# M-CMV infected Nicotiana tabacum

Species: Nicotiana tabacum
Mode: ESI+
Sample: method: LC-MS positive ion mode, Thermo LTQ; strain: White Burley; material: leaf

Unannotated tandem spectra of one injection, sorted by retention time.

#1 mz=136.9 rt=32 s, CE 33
strong (over 25%) | 93.0 / 117.8 / 118.9 / 137.0
weak (up to 25%) | 81.0 / 88.8 / 89.8 / 90.9 / 95.1 / 103.0 / 107.9 / 109.1 / 109.9

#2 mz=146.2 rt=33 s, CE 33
strong (over 25%) | 72.0 / 129.0
weak (up to 25%) | 58.0 / 75.0 / 112.0 / 146.0

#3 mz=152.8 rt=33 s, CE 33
strong (over 25%) | 133.9 / 134.9
weak (up to 25%) | 109.0 / 124.0 / 124.9 / 136.1 / 152.9

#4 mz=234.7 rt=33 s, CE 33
strong (over 25%) | 189.1 / 215.9 / 217.0 / 234.9
weak (up to 25%) | 84.7 / 161.0 / 179.1 / 184.0 / 188.1 / 191.0 / 202.1 / 203.0 / 206.0 / 207.2 / 219.7 / 220.9

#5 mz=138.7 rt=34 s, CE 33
strong (over 25%) | 92.8 / 120.8 / 139.1
weak (up to 25%) | 69.0 / 82.8 / 94.0 / 95.0 / 97.0 / 98.9 / 108.8 / 110.2 / 110.9 / 119.9 / 126.9

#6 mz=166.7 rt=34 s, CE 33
strong (over 25%) | 148.7
weak (up to 25%) | 120.9 / 135.0 / 139.1 / 166.8

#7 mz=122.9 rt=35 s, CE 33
strong (over 25%) | 104.8
weak (up to 25%) | 104.0 / 122.9

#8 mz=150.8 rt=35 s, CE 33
strong (over 25%) | 132.8
weak (up to 25%) | 123.1 / 131.9 / 151.0

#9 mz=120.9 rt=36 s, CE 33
strong (over 25%) | 102.8

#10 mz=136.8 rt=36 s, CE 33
strong (over 25%) | 117.9 / 118.8 / 137.0
weak (up to 25%) | 80.9 / 88.8 / 89.9 / 90.8 / 92.4 / 93.0 / 95.0 / 108.9

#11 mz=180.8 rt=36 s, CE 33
strong (over 25%) | 133.0 / 134.0 / 135.0 / 161.9 / 163.0
weak (up to 25%) | 131.9 / 147.8 / 148.9 / 152.9 / 180.4

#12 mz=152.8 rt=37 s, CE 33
strong (over 25%) | 133.9 / 134.9
weak (up to 25%) | 120.8 / 124.0 / 152.8
